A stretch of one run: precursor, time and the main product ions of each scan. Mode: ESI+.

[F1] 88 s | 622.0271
622.0266 [100] 540.0071 [14] 197.1005 [8] 368.9764 [7] 289.9390 [6]
527.1078 [5] 475.9917 [5] 175.1166 [5] 272.9335 [5] 195.0500 [5]
286.9520 [5] 558.0096 [5] 411.9706 [5] 291.9379 [5]

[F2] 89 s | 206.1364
206.1345 [100] 188.0694 [12] 188.1295 [10] 190.0358 [6] 145.9285 [6]
118.0642 [5] 146.0575 [5]

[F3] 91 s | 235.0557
235.0597 [100] 175.0846 [34] 155.0678 [5]

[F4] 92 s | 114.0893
114.0903 [100] 86.4088 [4]

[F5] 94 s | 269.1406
187.1195 [100] 112.0836 [40] 259.0042 [22] 143.1333 [21] 120.0762 [20]
245.0248 [20] 175.1193 [18] 208.0938 [17] 238.1131 [16] 242.1856 [16]
267.2017 [16] 230.2147 [15] 252.0334 [15] 267.1291 [14]

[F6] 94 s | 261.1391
261.1381 [100] 198.1111 [38] 170.1169 [24] 237.0005 [22] 218.1381 [22]
86.0944 [21] 245.0852 [17] 132.1007 [16]

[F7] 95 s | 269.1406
187.1165 [100] 143.1264 [21] 112.0821 [20] 250.0250 [18] 158.0910 [16]
252.1254 [14] 116.0632 [13] 253.1294 [13] 188.0893 [12] 175.1146 [12]
188.1264 [11] 227.8666 [11] 84.0802 [10] 208.1056 [9]

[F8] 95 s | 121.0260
121.0286 [100] 93.0319 [9]

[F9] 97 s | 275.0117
251.9928 [100] 189.9926 [64] 233.9835 [37] 272.9723 [35] 139.0348 [34]
202.9017 [30] 198.9660 [27] 122.0309 [26] 228.9702 [21] 252.0262 [16]
142.9391 [15] 257.2110 [15] 259.1150 [13] 234.9739 [9]

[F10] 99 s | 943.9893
943.9923 [100] 370.8818 [24] 229.1228 [22] 896.6645 [19] 255.0925 [19]
504.9017 [19] 933.9913 [16] 654.1820 [15] 558.8880 [12] 569.3084 [10]
928.3865 [5] 226.1001 [4]

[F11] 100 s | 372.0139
121.0280 [100] 312.9762 [73] 313.9877 [44] 348.9974 [33] 328.1384 [31]
347.9934 [27] 268.9890 [25] 96.9214 [23] 269.1266 [20] 357.0319 [20]
229.1783 [20] 290.9293 [18] 185.1129 [17] 242.9247 [17]

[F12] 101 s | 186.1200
144.1197 [100] 163.1167 [77] 168.0986 [75] 143.1157 [69] 94.9773 [61]
130.9981 [60] 158.1135 [52] 126.0827 [50] 163.1848 [23]

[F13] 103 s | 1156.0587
235.0556 [100] 943.9915 [85] 944.9961 [18] 236.0549 [17] 944.0476 [15]
217.0853 [11] 608.8313 [11] 922.0028 [11] 428.0638 [9] 639.6511 [8]
563.9637 [8] 323.1756 [7] 387.0527 [6] 844.0121 [6]

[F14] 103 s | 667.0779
622.0318 [100] 623.0329 [19] 475.9980 [17] 355.0100 [17] 114.0986 [16]
621.9827 [15] 527.7219 [14] 502.2175 [12] 228.1182 [12] 544.0131 [12]
624.0080 [12] 247.8998 [11] 551.0914 [11] 567.5865 [11]

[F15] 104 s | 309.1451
217.0936 [100] 173.1094 [29] 244.1001 [14] 195.0723 [12] 265.1457 [10]
213.0047 [9] 209.0482 [8] 262.9460 [8] 199.0894 [8] 254.8631 [7]

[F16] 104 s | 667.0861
622.0295 [100] 623.0319 [14] 352.9549 [12] 622.1443 [12] 176.9966 [10]
333.9537 [10] 416.9454 [10] 331.9525 [10] 539.9969 [10] 288.9902 [9]
641.9916 [9] 274.9250 [9] 543.7522 [9] 571.9619 [9]

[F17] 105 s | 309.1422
217.0959 [100] 173.1059 [45] 217.0523 [26] 174.1069 [18] 218.0916 [18]
199.0787 [16] 292.1514 [15] 164.9037 [13] 156.0455 [12] 293.1173 [11]
160.0927 [6] 195.1555 [4]

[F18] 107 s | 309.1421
217.0953 [100] 173.1002 [28] 145.0856 [19] 244.0896 [12] 132.0759 [10]
218.0978 [10] 254.8632 [10] 291.2462 [9] 156.0681 [9] 210.8485 [9]
230.8900 [8] 171.0913 [8] 216.9464 [8] 266.9954 [8]

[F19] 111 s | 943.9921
943.9941 [100] 920.8878 [24] 745.5214 [22] 912.0204 [21] 786.3331 [20]
413.1049 [19] 741.9259 [19] 370.0508 [17] 407.0642 [16] 555.0571 [15]
723.3210 [15] 407.8222 [15] 373.7613 [15] 505.9702 [15]

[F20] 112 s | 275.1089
275.1093 [100] 217.0997 [6] 136.0739 [5] 255.2000 [5] 256.1386 [4]
175.1124 [4] 228.0000 [4] 257.2447 [4] 248.9568 [4] 251.9897 [3]

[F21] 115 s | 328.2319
283.1745 [100] 328.2295 [96] 247.1182 [28] 133.1043 [19] 284.9956 [17]
104.0630 [16] 158.0698 [13] 326.2255 [13] 89.0838 [12] 133.0843 [12]
89.0567 [12] 326.1481 [11] 313.1906 [11] 213.1617 [11]

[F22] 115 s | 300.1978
283.1712 [100] 177.1048 [16] 133.0835 [15] 298.2685 [12] 284.1713 [10]
239.1499 [9] 258.9306 [8] 194.2065 [8] 286.0463 [8] 165.0898 [7]
265.1645 [5] 225.1415 [5] 284.7870 [4] 286.0959 [2]

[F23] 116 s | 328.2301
283.1760 [100] 328.2335 [82] 247.1134 [31] 89.0573 [24] 129.0994 [22]
95.0834 [17] 215.0878 [17] 284.1751 [16] 309.0271 [16] 286.2766 [15]
247.1384 [14] 261.0862 [14] 285.2763 [12] 274.1113 [12]

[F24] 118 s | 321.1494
321.1491 [100] 303.1400 [45] 319.1324 [14] 301.1169 [14] 132.0803 [12]
210.1168 [11] 261.0527 [11] 273.2168 [11] 167.1490 [10] 211.1237 [10]
202.0536 [10] 285.0684 [10] 302.1086 [9] 305.1369 [8]

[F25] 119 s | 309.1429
217.0951 [100] 173.1043 [20] 218.0963 [10] 145.0781 [5] 174.1099 [5]
307.1615 [4] 171.0893 [4] 144.0784 [3] 265.1565 [3] 214.9360 [3]
280.1405 [3] 105.0297 [3] 307.1885 [3] 110.0692 [2]

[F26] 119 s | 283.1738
283.1706 [100] 133.0842 [45] 89.0583 [37] 267.0819 [23] 239.1530 [21]
155.1748 [15] 177.0813 [14] 177.1127 [10] 239.0814 [10] 221.8723 [10]
153.1160 [9] 207.2005 [8] 266.1559 [6] 132.0139 [6]

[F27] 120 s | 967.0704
922.0069 [100] 923.0129 [16] 790.0010 [11] 677.9744 [6] 691.0294 [4]
678.9857 [4] 226.9227 [4] 297.1354 [3] 924.0303 [3] 538.1936 [3]
550.0697 [3] 319.1182 [3] 350.1721 [3] 319.9311 [2]

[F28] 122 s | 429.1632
217.0927 [100] 144.0800 [35] 228.1187 [30] 219.0206 [20] 146.0818 [18]
219.0806 [18] 265.1875 [16] 140.0712 [15] 301.1431 [14] 100.0742 [14]
300.1635 [14] 243.1556 [14] 119.0876 [13] 301.1706 [13]

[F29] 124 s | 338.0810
232.0458 [100] 269.0275 [83] 131.0013 [48] 121.0256 [33] 213.0041 [30]
253.0648 [28] 287.0506 [26] 286.9455 [25] 176.9898 [24] 116.0674 [20]
84.0792 [18] 292.1693 [17] 225.0714 [16] 297.0053 [16]

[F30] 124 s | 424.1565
212.0875 [100] 235.0525 [86] 422.2078 [12] 236.0621 [12] 213.0082 [9]
141.0828 [9] 422.2424 [9] 289.0618 [8] 364.1580 [8] 197.0917 [8]
253.1057 [8] 136.0757 [6] 383.0127 [6] 169.1028 [6]

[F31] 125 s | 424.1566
235.0544 [100] 212.0876 [77] 213.0871 [13] 236.0600 [11] 381.2053 [9]
155.9793 [9] 195.0606 [7] 230.1099 [7] 211.0882 [6] 221.1235 [6]
363.1680 [6] 422.2550 [5] 381.1523 [5] 236.0385 [4]

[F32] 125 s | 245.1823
85.0301 [100] 87.0928 [83] 141.1209 [74] 201.0915 [73] 217.1870 [71]
86.0934 [66] 188.1118 [56] 199.1318 [44]

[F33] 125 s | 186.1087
121.0261 [100] 186.1096 [56] 127.9740 [29] 143.9595 [27] 181.9446 [25]
131.0032 [23] 114.0907 [19] 125.0607 [16]

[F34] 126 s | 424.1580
212.0865 [100] 235.0574 [97] 236.0566 [15] 267.9993 [7] 113.0224 [7]
235.0183 [7] 147.0865 [7] 253.1227 [7] 190.0991 [7] 352.1664 [6]
283.1687 [6] 121.0221 [6] 279.1368 [6] 373.1860 [5]

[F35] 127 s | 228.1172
228.1183 [100] 121.0275 [51] 197.0907 [11] 213.0677 [11] 156.0719 [11]
163.0023 [10] 221.0415 [9] 213.1584 [3]

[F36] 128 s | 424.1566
235.0588 [100] 212.0908 [74] 211.0947 [36] 276.1402 [34] 181.0071 [27]
253.1020 [25] 121.0259 [25] 205.1448 [24] 264.1298 [24] 291.1269 [23]
236.0752 [21] 110.0678 [20] 317.0987 [19] 357.1985 [18]

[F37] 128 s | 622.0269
622.0250 [100] 540.0039 [12] 269.9297 [10] 529.9224 [8] 425.7551 [7]
309.9515 [6] 558.0052 [6] 612.2802 [6] 193.0836 [5] 246.9607 [5]
620.2595 [5] 605.8245 [5] 310.0057 [4] 226.9708 [4]

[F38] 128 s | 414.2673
414.2661 [100] 197.1192 [18] 189.1150 [18] 228.1281 [16] 281.0914 [16]
408.8581 [15] 362.1957 [13] 264.1851 [13] 316.1839 [13] 166.0799 [12]
209.1295 [12] 381.1469 [12] 237.1290 [11] 172.0966 [11]

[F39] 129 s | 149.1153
132.0003 [100] 91.0497 [98] 130.0037 [69]

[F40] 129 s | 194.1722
89.0826 [100]

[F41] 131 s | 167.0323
167.0334 [100] 149.1142 [39] 149.0239 [19] 79.0494 [19] 150.0824 [17]
117.0909 [17] 131.1037 [14] 84.0418 [12] 132.1105 [12] 84.9571 [11]
120.0793 [11] 126.9683 [11] 161.9949 [11] 150.0332 [7]

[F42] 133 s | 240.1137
165.0517 [100] 187.1185 [18] 166.0558 [16] 158.0896 [9] 116.0679 [5]
188.1220 [4] 109.0618 [4] 113.0828 [3] 168.0638 [3] 167.0573 [3]
200.1105 [3] 133.0836 [3] 130.0484 [2] 117.0725 [2]

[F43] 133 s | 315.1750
315.1733 [100] 149.0239 [19] 297.1594 [17] 172.0929 [17] 251.0854 [15]
200.1133 [15] 129.0626 [14]

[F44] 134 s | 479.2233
315.1751 [100] 479.2214 [55] 187.1162 [23] 316.1780 [16] 170.0909 [7]
476.7374 [6] 477.2315 [5] 112.0821 [5] 175.0671 [5] 158.0890 [4]
160.0989 [4] 206.0499 [4] 114.1004 [4] 258.1358 [4]

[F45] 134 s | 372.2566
327.1984 [100] 372.2581 [96] 354.2122 [39] 133.0824 [18] 336.2023 [12]
328.2025 [7] 160.0975 [7] 116.0729 [6] 364.8514 [6] 114.0910 [5]
161.0954 [5] 338.1478 [4] 311.1619 [4] 326.2117 [4]

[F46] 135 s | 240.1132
165.0522 [100] 187.1158 [31] 158.0900 [9] 166.0591 [8] 129.0679 [8]
194.0807 [6] 142.0950 [6] 101.0702 [5] 170.0911 [5] 230.1276 [5]
116.0682 [4] 95.0780 [4] 113.0756 [4] 195.0601 [3]

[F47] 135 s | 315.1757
315.1776 [100] 187.1182 [22] 251.1444 [12] 197.1353 [11] 253.1050 [11]
203.1359 [10] 255.1171 [10] 102.0883 [8] 115.0617 [8] 128.1463 [7]
97.0531 [6] 158.0851 [3] 297.1348 [3]

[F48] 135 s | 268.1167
104.0693 [100] 268.1194 [61] 141.0622 [52] 165.0549 [23] 129.0878 [13]
210.1370 [11] 240.1379 [8] 250.1376 [5] 85.1020 [3]

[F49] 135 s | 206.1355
206.1381 [100] 170.1119 [24] 165.0547 [13] 188.1305 [5]

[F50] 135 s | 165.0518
165.0502 [100] 120.0817 [14] 135.0390 [13] 117.0898 [13] 95.0779 [8]
112.0488 [7]

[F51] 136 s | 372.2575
372.2592 [100] 327.1992 [68] 354.2148 [20] 177.1089 [11] 116.0684 [10]
133.0816 [10] 89.0566 [8] 336.2043 [8] 328.2065 [8] 249.1510 [5]
210.1469 [4] 352.1671 [4] 133.1010 [4] 283.1586 [4]

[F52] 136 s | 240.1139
165.0534 [100] 187.1197 [17] 158.0888 [8] 116.0679 [8] 113.0581 [5]
129.0621 [5] 166.0541 [4] 112.0829 [4] 170.0961 [3] 84.0448 [3]
158.1435 [3] 200.1104 [3] 134.0401 [2] 188.1238 [2]

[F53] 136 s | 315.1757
315.1766 [100] 187.1156 [31] 158.0916 [28] 141.0617 [19] 116.0808 [15]
263.1447 [13] 149.0695 [13] 87.0426 [12] 171.0944 [11] 296.1230 [11]
112.0823 [10] 113.1349 [9] 227.1723 [8] 208.1023 [7]

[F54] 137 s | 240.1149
165.0533 [100] 187.1162 [24] 113.0553 [18] 129.0668 [11] 158.0924 [11]
167.0584 [8] 166.0549 [7] 199.1112 [7] 170.0867 [7] 135.0099 [6]
116.0725 [6] 137.0564 [5] 114.0540 [5] 135.0464 [5]

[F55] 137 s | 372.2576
372.2560 [100] 327.1995 [81] 354.2074 [13] 328.2020 [10] 177.1063 [7]
133.0841 [6] 336.1700 [4] 283.1901 [4] 238.1587 [4] 353.1744 [4]
210.1418 [4] 327.1384 [3] 166.0948 [3] 103.0351 [3]

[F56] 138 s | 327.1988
327.2030 [100] 133.0835 [53] 177.1055 [40] 197.0921 [29] 291.1387 [28]
239.1521 [26] 89.0540 [17] 265.1601 [17] 204.0969 [14] 283.1699 [13]
201.0838 [13] 219.1245 [10] 155.0671 [8]

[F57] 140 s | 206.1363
206.1355 [100] 181.9428 [13] 102.0550 [12] 170.1152 [12] 111.9989 [2]

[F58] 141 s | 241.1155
129.0635 [100] 199.1056 [60] 223.0944 [31] 114.0604 [25] 113.0546 [23]
84.0418 [19] 156.1170 [10] 199.2228 [10]

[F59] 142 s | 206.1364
206.1353 [100] 76.0742 [12] 188.1354 [12] 188.0643 [8] 170.1091 [8]
102.0513 [6] 189.1068 [5] 102.8919 [2]

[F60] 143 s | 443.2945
398.2333 [100] 204.1214 [25] 292.1752 [19] 399.2413 [18] 160.0978 [13]
248.1480 [13] 400.2480 [11] 380.2274 [11] 205.1264 [8] 293.1755 [8]
220.1506 [7] 430.9883 [7] 401.2398 [7] 435.0081 [7]

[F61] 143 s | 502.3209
502.3189 [100] 359.1094 [27] 123.0785 [19] 127.0737 [19] 449.7141 [17]
139.0750 [17] 237.0999 [17] 131.0893 [16] 231.1028 [16] 141.0881 [16]
151.0738 [15] 176.1080 [15] 458.2697 [15] 271.1637 [14]

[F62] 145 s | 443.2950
428.2474 [100] 398.2317 [46] 380.2239 [45] 310.1784 [29] 220.1565 [27]
336.1982 [24] 247.9852 [23] 400.2459 [22] 304.1093 [22] 441.3085 [22]
292.1792 [21] 348.0553 [21] 276.0932 [20] 144.0573 [20]

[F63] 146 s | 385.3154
371.2252 [100] 340.2564 [92] 322.2448 [25] 341.2589 [11] 133.0836 [10]
323.2485 [7] 177.1104 [6] 227.1727 [6] 283.1758 [5] 89.0556 [5]
368.2293 [4] 371.1778 [4] 226.1887 [4] 228.1582 [4]

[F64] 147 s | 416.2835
416.2845 [100] 371.2246 [47] 133.0854 [11] 398.2409 [10] 372.2356 [10]
89.0575 [6] 221.1358 [4] 399.2400 [3] 205.1087 [3] 373.2263 [2]
370.2338 [2] 283.1795 [2] 402.1989 [2] 177.1108 [2]

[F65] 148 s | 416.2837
416.2844 [100] 371.2271 [30] 372.2299 [10] 398.2381 [6] 133.0840 [4]
177.1132 [3] 373.2267 [2] 221.1339 [2] 265.1625 [2] 89.0577 [1]
120.0778 [1] 398.2903 [1] 370.2509 [1] 327.1982 [1]

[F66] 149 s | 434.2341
434.2344 [100] 228.1169 [10] 332.8363 [10] 431.7017 [7] 368.7075 [7]
265.1678 [6] 231.1552 [6] 239.0201 [6] 414.8809 [6] 174.1012 [6]
281.1334 [6] 166.0825 [5] 392.1946 [5] 193.0422 [5]

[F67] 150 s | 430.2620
430.2626 [100] 385.2030 [60] 103.0367 [14] 221.1385 [14] 207.1299 [12]
253.1221 [11] 428.2166 [10] 191.0917 [10] 165.0818 [9] 238.0580 [9]
228.1232 [9] 333.0955 [8] 413.2277 [8] 339.2315 [8]

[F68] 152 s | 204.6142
175.1153 [100] 193.0871 [18] 188.1239 [14] 184.0075 [14] 174.1171 [10]
151.0188 [10] 158.0033 [9] 176.1475 [8]

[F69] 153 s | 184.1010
165.0529 [100] 175.1159 [42] 151.0373 [29] 160.9504 [12] 141.9564 [11]
116.0693 [11] 166.0544 [9] 137.0569 [8] 159.9645 [8] 135.0480 [6]
105.0294 [5] 97.9635 [5] 113.9600 [5] 176.1139 [4]

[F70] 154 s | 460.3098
460.3096 [100] 415.2527 [25] 442.2592 [6] 416.2595 [5] 133.0835 [4]
177.1108 [4] 443.2611 [2] 443.2083 [2] 417.2509 [2] 371.2334 [1]
201.1248 [1] 442.4986 [1] 307.2008 [1] 415.3319 [1]

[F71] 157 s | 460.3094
460.3078 [100] 415.2563 [28] 442.2708 [23] 103.0366 [14] 295.1783 [13]
177.1050 [12] 133.0848 [11] 416.2566 [10] 397.2067 [10] 350.1835 [9]
132.1004 [8] 412.2782 [7] 270.1786 [7] 221.1014 [7]

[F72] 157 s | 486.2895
486.2890 [100] 292.1740 [39] 248.1487 [31] 336.2029 [18] 204.1226 [14]
468.2820 [9] 160.0978 [6] 380.2398 [6] 293.1666 [5] 380.2125 [5]
442.2577 [5] 249.1850 [4] 156.0790 [4] 294.1741 [4]

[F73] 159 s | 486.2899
486.2885 [100] 248.1486 [85] 292.1737 [68] 158.0828 [62] 443.2475 [41]
150.0807 [33] 337.1812 [31] 116.0735 [31] 434.0669 [30] 382.2358 [30]
112.0495 [29] 286.1564 [29] 256.0930 [27] 157.0493 [27]

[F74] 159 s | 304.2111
215.1271 [100] 171.1114 [63] 251.1348 [55] 86.0950 [51] 302.1996 [45]
87.0999 [43] 198.0231 [41] 285.2502 [41] 195.0251 [40] 203.1766 [40]
172.1084 [39] 205.1344 [38] 193.1221 [34] 274.0905 [33]

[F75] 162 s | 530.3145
530.3172 [100] 248.1461 [53] 292.1731 [34] 336.1985 [27] 204.1209 [27]
380.2253 [15] 486.2852 [13] 424.2580 [11] 160.0982 [9] 176.1279 [8]
468.2696 [8] 512.2985 [7] 97.0960 [6] 163.0732 [6]

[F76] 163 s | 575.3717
530.3155 [100] 292.1752 [22] 531.3179 [17] 248.1530 [15] 336.1995 [12]
560.3328 [9] 380.2226 [8] 424.2516 [7] 293.1757 [7] 532.3306 [6]
366.2065 [5] 512.3126 [5] 575.3720 [4] 249.1533 [4]

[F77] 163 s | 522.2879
522.2839 [100] 519.3222 [43] 520.3500 [34] 305.8046 [29] 193.0980 [25]
497.2214 [23] 262.1605 [22] 507.5001 [20] 474.2707 [18] 344.1818 [18]
486.0034 [18] 200.0530 [17] 502.2369 [17] 519.4586 [17]

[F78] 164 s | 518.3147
518.3175 [100] 473.2608 [22] 474.2458 [12] 267.1785 [7] 500.2988 [7]
133.0844 [6] 284.1777 [6] 235.1108 [6] 174.1101 [5] 444.0368 [5]
265.1584 [5] 499.2735 [5] 501.3019 [5] 512.9248 [4]

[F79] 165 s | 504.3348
459.2769 [100] 103.0358 [88] 416.6551 [76] 422.1365 [73] 221.1482 [68]
199.0746 [60] 277.0967 [59] 500.7244 [59] 303.0789 [58] 322.1139 [53]
317.1377 [51] 412.1797 [51] 228.1196 [50] 441.1912 [50]

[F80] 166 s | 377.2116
377.2127 [100] 201.0999 [14] 360.4178 [13] 283.2019 [13] 94.0593 [10]
316.9040 [10] 263.1594 [10] 375.2413 [9] 132.1037 [9] 228.1182 [8]
273.2264 [8] 233.9684 [7] 317.1722 [7] 290.0316 [7]

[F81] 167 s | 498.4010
453.3411 [100] 454.3456 [24] 435.3333 [17] 322.2455 [11] 209.1615 [9]
436.3367 [8] 228.1518 [4] 455.3495 [4] 227.1731 [3] 323.2488 [2]

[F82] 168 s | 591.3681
574.3428 [100] 575.3439 [24] 336.1998 [17] 248.1489 [16] 380.2237 [15]
292.1732 [11] 424.2544 [11] 204.1217 [8] 576.3431 [8] 546.3521 [7]
468.2812 [6] 337.2049 [5] 306.1883 [5] 381.2276 [4]

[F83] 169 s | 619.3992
574.3418 [100] 336.1986 [31] 604.3542 [28] 575.3492 [23] 380.2253 [20]
293.1776 [20] 337.2017 [18] 468.2826 [18] 292.1750 [17] 248.1450 [16]
308.2058 [15] 546.3358 [13] 366.2079 [12] 234.1339 [12]

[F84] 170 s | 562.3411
562.3452 [100] 544.3439 [19] 517.2856 [13] 132.0778 [13] 560.2268 [11]
559.7080 [10] 320.1192 [8] 350.2136 [8] 560.1993 [8] 488.6515 [8]
177.1054 [7] 370.1231 [7] 331.2153 [7] 396.2159 [7]

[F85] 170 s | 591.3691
588.3520 [100] 574.3380 [67] 262.1617 [49] 306.1917 [43] 350.2128 [40]
527.8149 [34] 575.3669 [34] 503.3285 [33] 352.2202 [28] 365.1441 [27]
482.3093 [26] 487.5252 [26] 574.4068 [26] 336.1838 [25]

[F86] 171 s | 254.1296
193.0827 [100] 187.1156 [27] 193.0488 [25] 194.0889 [22] 170.0934 [16]
151.0365 [16] 158.0902 [9] 159.0876 [6] 152.0435 [5] 200.1100 [5]
188.1245 [5] 149.0267 [4] 128.0657 [4] 116.0699 [4]

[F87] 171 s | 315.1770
315.1739 [100] 173.0745 [46] 187.1153 [32] 297.2002 [25] 152.0951 [23]
254.2823 [22] 313.1866 [21] 262.1548 [20] 220.1249 [19] 116.0739 [18]
130.0820 [17] 158.0872 [17] 278.1020 [16] 305.1075 [15]

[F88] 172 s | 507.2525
315.1737 [100] 507.2562 [66] 187.1160 [31] 316.1717 [17] 144.1195 [13]
207.0938 [13] 401.1915 [12] 335.0564 [10] 319.8452 [9] 456.2449 [9]
490.7413 [9] 199.1688 [9] 486.1026 [9] 413.9209 [8]

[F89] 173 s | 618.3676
618.3654 [100] 336.1963 [47] 248.1476 [30] 292.1729 [28] 424.2488 [20]
352.2336 [16] 468.2750 [15] 380.2227 [10] 602.3412 [10] 160.0958 [10]
249.1479 [9] 204.1259 [9] 393.9706 [8] 540.0163 [8]

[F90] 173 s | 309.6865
292.1767 [100] 220.1474 [76] 204.1195 [48] 167.1028 [42] 264.1836 [41]
112.0846 [37] 248.1532 [33] 96.0808 [29] 137.0963 [28] 133.0799 [28]
290.1956 [24] 239.1228 [22] 176.1147 [21] 290.0938 [19]

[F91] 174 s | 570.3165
570.3172 [100] 372.7755 [9] 340.6952 [8] 359.1218 [7] 525.1568 [7]
568.7269 [7] 493.2129 [6] 310.1888 [6] 454.7504 [6] 304.2076 [6]
169.0015 [5] 213.0824 [5] 511.2731 [5] 287.0713 [5]

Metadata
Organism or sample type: Homo sapiens
MS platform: maXis
Preparation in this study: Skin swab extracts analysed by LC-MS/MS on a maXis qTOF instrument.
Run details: material: skin swab extract
Dataset: skin swabs
Repository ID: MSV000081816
